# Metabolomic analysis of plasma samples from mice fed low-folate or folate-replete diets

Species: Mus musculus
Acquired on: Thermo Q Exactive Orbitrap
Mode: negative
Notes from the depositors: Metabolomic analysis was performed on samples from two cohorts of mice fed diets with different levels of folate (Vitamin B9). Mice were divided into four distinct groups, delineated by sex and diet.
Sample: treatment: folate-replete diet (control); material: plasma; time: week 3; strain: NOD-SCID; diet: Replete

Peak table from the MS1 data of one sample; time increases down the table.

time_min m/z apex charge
10.50 188.940 8.1e4 -
10.50 228.932 7.4e4 -
10.50 280.904 7.0e4 -
10.50 220.937 5.3e4 -
10.50 320.897 5.0e4 -
10.52 198.955 1.7e5 -
10.52 207.831 8.2e4 -
10.52 468.960 7.7e4 -
10.52 284.975 7.7e4 -
10.52 188.987 5.8e4 -
10.52 156.955 5.3e4 -
10.52 460.974 5.0e4 -
10.52 222.916 4.5e4 -
10.52 134.961 3.2e4 -
10.54 390.982 3.2e5 1
10.54 85.030 2.4e5 -
10.54 442.963 2.3e5 1
10.54 336.899 1.8e5 1
10.54 194.940 1.2e5 -
10.54 389.986 8.4e4 -
10.54 364.986 7.3e4 -
10.54 231.052 7.3e4 -
10.54 408.993 6.4e4 -
10.54 520.940 5.7e4 -
10.54 206.997 4.0e4 -
10.54 275.033 3.5e4 -
10.56 209.031 3.9e5 1
10.56 111.009 3.2e5 1
10.56 99.009 2.2e5 -
10.56 253.051 1.7e5 -
10.56 257.925 6.9e4 -
10.56 313.005 5.8e4 -
10.56 130.999 3.8e4 -
10.56 140.966 3.7e4 -
10.56 74.994 3.5e4 -
10.58 205.833 2.0e5 -
10.58 294.994 6.2e4 -
10.58 152.981 6.1e4 -
10.58 197.958 5.3e4 -
10.58 172.026 3.8e4 -
10.58 366.964 3.1e4 -
10.60 233.078 2.7e5 1
10.60 307.152 1.5e5 -
10.60 282.108 1.3e5 -
10.60 83.014 8.5e4 -
10.60 145.007 5.6e4 -
10.60 255.060 4.6e4 -
10.62 260.999 4.0e5 1
10.62 160.026 6.1e4 -
10.62 474.935 4.5e4 -
10.64 243.024 4.0e5 -
10.64 120.013 2.0e5 -
10.64 269.013 1.6e5 -
10.64 265.006 8.4e4 -
10.64 300.992 6.9e4 -
10.64 151.985 5.7e4 -
10.64 246.028 4.7e4 -
10.64 276.973 4.3e4 -
10.64 342.991 3.2e4 -
10.66 140.012 2.2e5 -
10.66 124.020 9.1e4 -
10.66 272.961 4.2e4 -
10.66 245.020 3.5e4 -
10.68 396.958 1.5e5 1
10.68 206.989 1.4e5 -
10.68 249.027 6.8e4 -
10.68 407.021 4.7e4 -
10.68 294.766 4.2e4 -
10.68 356.983 4.2e4 -
10.68 421.958 3.8e4 -
10.68 404.944 3.7e4 -
10.68 335.001 3.6e4 -
10.70 166.997 3.9e5 -
10.70 150.031 1.8e5 -
10.70 313.018 1.4e5 -
10.70 343.981 1.3e5 -
10.70 332.993 1.0e5 -
10.70 105.038 8.0e4 -
10.70 326.966 7.7e4 -
10.70 318.981 5.8e4 -
10.70 182.971 5.6e4 -
10.70 410.971 4.8e4 -
10.70 266.999 4.5e4 -
10.70 450.985 3.3e4 -
10.72 296.123 9.8e4 -
10.72 242.913 6.3e4 -
10.72 244.911 5.5e4 -
10.74 422.954 1.3e5 1
10.74 101.027 9.2e4 -
10.74 101.029 5.1e4 -
10.74 500.932 3.7e4 -
10.76 78.959 3.0e5 -
10.76 264.974 9.4e4 -
10.76 323.063 4.9e4 -
10.76 286.956 4.3e4 -
10.76 224.917 4.1e4 -
10.78 229.012 1.7e5 -
10.78 372.972 1.6e5 -
10.78 260.089 1.4e5 -
10.78 201.052 9.2e4 -
